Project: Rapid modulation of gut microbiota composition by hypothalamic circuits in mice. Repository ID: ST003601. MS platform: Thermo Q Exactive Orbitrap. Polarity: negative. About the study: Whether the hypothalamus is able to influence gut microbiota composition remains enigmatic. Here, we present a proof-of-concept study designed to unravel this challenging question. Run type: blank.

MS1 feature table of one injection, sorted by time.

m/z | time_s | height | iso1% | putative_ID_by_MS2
61.9883 | 14 | 6.8e6 | - |
91.0044 | 21 | 6.8e7 | - |
182.9828 | 21 | 3.5e5 | - |
146.9672 | 24 | 8.3e6 | - |
121.9454 | 40 | 7.8e5 | - |
61.9883 | 44 | 8.9e6 | - |
80.9753 | 44 | 1.0e6 | - |
265.1478 | 50 | 6.4e6 | - |
293.1783 | 50 | 1.2e6 | - |
309.1738 | 50 | 5.7e5 | - |
66.0097 | 50 | 3.8e5 | - |
68.9959 | 53 | 8.6e5 | - |
339.2002 | 53 | 4.1e5 | 20 |
329.1525 | 57 | 3.9e5 | - |
356.1715 | 57 | 3.4e5 | - |
128.0367 | 60 | 2.8e6 | - |
92.0077 | 60 | 2.2e6 | - |
160.8432 | 60 | 2.0e6 | - |
162.8403 | 60 | 1.9e6 | 3 |
197.8087 | 60 | 1.1e6 | - |
132.8691 | 60 | 1.1e6 | - |
195.8116 | 60 | 8.0e5 | - |
91.0073 | 60 | 5.9e5 | - |
199.8057 | 60 | 5.5e5 | - |
66.0098 | 60 | 5.5e5 | - |
102.9579 | 60 | 2.7e5 | - |
129.9770 | 60 | 2.3e5 | - |
118.0061 | 60 | 2.0e5 | - |
129.0207 | 60 | 1.8e5 | - |
187.8619 | 63 | 2.1e6 | - |
257.8192 | 63 | 1.7e6 | - |
255.8222 | 63 | 1.7e6 | - |
189.8589 | 63 | 1.4e6 | - |
248.9219 | 63 | 8.8e5 | - |
96.0100 | 63 | 6.8e5 | - |
259.8160 | 63 | 5.6e5 | - |
214.8806 | 63 | 4.6e5 | - |
139.0050 | 63 | 3.8e5 | - |
243.8994 | 63 | 3.5e5 | - |
166.0156 | 63 | 3.1e5 | - |
191.8559 | 63 | 1.8e5 | - |
115.0051 | 63 | 1.7e5 | - |
91.0274 | 63 | 1.6e5 | - |
61.9883 | 66 | 1.4e7 | - |
149.9957 | 66 | 1.3e7 | 5 |
146.9672 | 66 | 9.7e6 | - |
89.0251 | 66 | 1.1e6 | - |
231.9438 | 66 | 5.5e5 | - |
247.9175 | 66 | 1.5e5 | - |
80.9753 | 70 | 6.5e5 | - |
357.9379 | 70 | 1.9e5 | - |
137.0005 | 70 | 1.5e5 | - |
124.9853 | 73 | 2.7e6 | - |
162.9411 | 73 | 1.6e6 | - |
121.0057 | 73 | 3.7e5 | - |
182.9895 | 76 | 1.5e8 | 3 |
228.9945 | 76 | 9.0e7 | 4 | C4H3F6O4-
112.9870 | 76 | 2.2e7 | 2 |
61.9883 | 76 | 1.9e7 | - |
245.9844 | 76 | 1.3e7 | - |
132.9931 | 76 | 2.7e6 | - |
210.9840 | 76 | 6.6e5 | - |
140.9874 | 76 | 4.9e5 | - |
110.9771 | 76 | 1.7e5 | - |
166.9948 | 79 | 1.2e6 | - |
125.9302 | 79 | 9.2e5 | - |
83.0255 | 79 | 8.2e5 | 4 |
187.0986 | 79 | 2.0e5 | - |
134.0009 | 83 | 4.4e5 | - |
91.0044 | 86 | 7.7e7 | - |
149.9957 | 86 | 7.9e6 | - |
128.0367 | 86 | 2.1e6 | - |
133.0155 | 86 | 1.4e6 | 5 |
132.8691 | 86 | 1.3e6 | - |
92.9287 | 86 | 1.2e6 | - |
144.9247 | 86 | 1.0e6 | - |
218.9657 | 86 | 9.8e5 | - |
94.9258 | 86 | 8.0e5 | - |
293.1790 | 86 | 7.7e5 | - |
182.9961 | 86 | 4.3e5 | - |
100.9346 | 86 | 4.1e5 | - |
135.0326 | 86 | 3.7e5 | - |
94.0054 | 86 | 2.5e5 | - |
110.9003 | 86 | 2.4e5 | - |
191.0104 | 86 | 2.3e5 | - |
169.8351 | 86 | 2.2e5 | - |
167.8377 | 86 | 1.8e5 | - |
115.9220 | 86 | 1.8e5 | - |
325.1844 | 89 | 1.9e6 | - | C18H29O3S-
311.1686 | 89 | 1.9e6 | - |
80.9753 | 89 | 1.4e6 | - |
339.2001 | 89 | 1.0e6 | - |
183.0051 | 89 | 9.7e5 | - |
93.0102 | 89 | 9.3e5 | - |
171.0674 | 89 | 6.1e5 | - |
159.0674 | 89 | 5.8e5 | - |
113.0006 | 89 | 5.5e5 | - |
145.0519 | 89 | 4.9e5 | - |
296.9815 | 89 | 4.5e5 | - |
110.0009 | 89 | 2.7e5 | - |
127.0162 | 89 | 2.2e5 | - |
162.9835 | 89 | 2.2e5 | - |
85.0048 | 89 | 2.0e5 | - |
114.0209 | 89 | 1.8e5 | - |
126.0210 | 89 | 1.7e5 | - |
165.0315 | 89 | 1.6e5 | - |
173.0829 | 89 | 1.5e5 | - |
129.0207 | 93 | 4.3e5 | - |
131.0362 | 93 | 3.0e5 | - |
91.0044 | 96 | 7.5e7 | - |
126.9372 | 96 | 1.1e6 | - |
82.9723 | 96 | 4.7e5 | - |
121.0308 | 96 | 1.7e5 | - |
61.9883 | 99 | 7.3e6 | - |
156.0062 | 99 | 1.6e5 | - |
128.0367 | 102 | 1.5e6 | - |
89.0251 | 102 | 9.4e5 | - |
137.0369 | 102 | 3.9e5 | - |
82.9724 | 106 | 4.5e5 | - |
115.0050 | 106 | 3.5e5 | - |
182.9976 | 112 | 3.1e5 | - |
117.0207 | 115 | 1.2e6 | 3 |
89.0251 | 115 | 9.0e5 | - |
133.0155 | 115 | 6.7e5 | - |
91.0044 | 119 | 7.5e7 | 2 |
70.9462 | 119 | 2.1e5 | - |
171.0132 | 125 | 1.2e6 | - |
132.8691 | 125 | 9.1e5 | - |
82.9723 | 125 | 4.8e5 | - |
108.9032 | 125 | 3.0e5 | - |
94.9259 | 128 | 5.7e5 | - |
61.9883 | 135 | 7.8e6 | - |
82.9723 | 138 | 4.8e5 | - |
160.0626 | 145 | 2.0e5 | - |
146.9672 | 151 | 6.2e6 | - |
137.9191 | 151 | 1.8e5 | - |
91.0044 | 154 | 7.6e7 | - |
182.9977 | 154 | 3.0e5 | - |
229.0064 | 154 | 2.1e5 | - |
149.9956 | 158 | 5.6e6 | - |
132.8691 | 158 | 1.0e6 | - |
89.0251 | 158 | 9.0e5 | - |
132.9931 | 158 | 7.0e5 | - |
121.9454 | 161 | 9.9e5 | - |
133.0155 | 161 | 6.6e5 | - |
128.0366 | 167 | 1.6e6 | - |
80.9753 | 167 | 1.2e6 | - |
82.9724 | 171 | 4.7e5 | - |
89.0251 | 174 | 8.4e5 | - |
66.0097 | 174 | 3.9e5 | - |
68.9958 | 177 | 9.2e5 | - |
110.9771 | 177 | 3.4e5 | - |
149.9956 | 181 | 5.2e6 | - |
92.0078 | 184 | 1.7e6 | - |
61.9883 | 190 | 1.1e7 | - |
86.0001 | 190 | 1.5e6 | - |
128.0367 | 190 | 1.4e6 | - |
121.9454 | 190 | 9.1e5 | - |
146.9672 | 193 | 8.0e6 | - |
182.9978 | 193 | 2.9e5 | - |
68.9958 | 200 | 8.8e5 | - |
66.0097 | 200 | 4.2e5 | - |
124.9853 | 203 | 9.3e5 | - |
121.9454 | 203 | 8.5e5 | - |
91.0044 | 206 | 7.5e7 | 0 |
146.9672 | 210 | 1.1e7 | - |
162.9410 | 210 | 1.3e6 | - |
68.9958 | 213 | 8.4e5 | - |
132.9931 | 213 | 6.8e5 | - |
146.0470 | 213 | 6.6e5 | - |
357.9378 | 213 | 3.0e5 | 27 |
201.9840 | 213 | 2.3e5 | - |
128.0366 | 216 | 1.4e6 | - |
330.9189 | 216 | 2.6e5 | 21 |
174.9650 | 216 | 1.6e5 | - |
89.0251 | 226 | 8.4e5 | - |
91.0044 | 242 | 8.0e7 | 2 |
146.9672 | 242 | 8.8e6 | - |
132.8691 | 242 | 1.1e6 | - |
89.0251 | 242 | 8.9e5 | - |
132.9931 | 242 | 7.3e5 | - |
133.0155 | 242 | 6.0e5 | - |
82.9724 | 242 | 4.5e5 | - |
66.0097 | 242 | 4.2e5 | - |
97.9660 | 242 | 1.6e5 | - |
91.0015 | 245 | 6.4e5 | - |
182.9824 | 245 | 4.3e5 | - |
149.9957 | 249 | 5.4e6 | - |
61.9883 | 252 | 9.5e6 | - |
135.0326 | 252 | 3.6e5 | - |
80.9753 | 255 | 1.2e6 | 3 |
68.9958 | 255 | 8.8e5 | - |
103.0048 | 255 | 1.9e5 | - |
132.8691 | 258 | 9.6e5 | - |
182.9981 | 258 | 3.1e5 | - |
229.0064 | 258 | 2.1e5 | - |
135.9221 | 262 | 5.5e5 | - |
126.9372 | 274 | 9.3e5 | - |
182.9822 | 274 | 4.5e5 | - |
91.0044 | 278 | 8.1e7 | 0 |
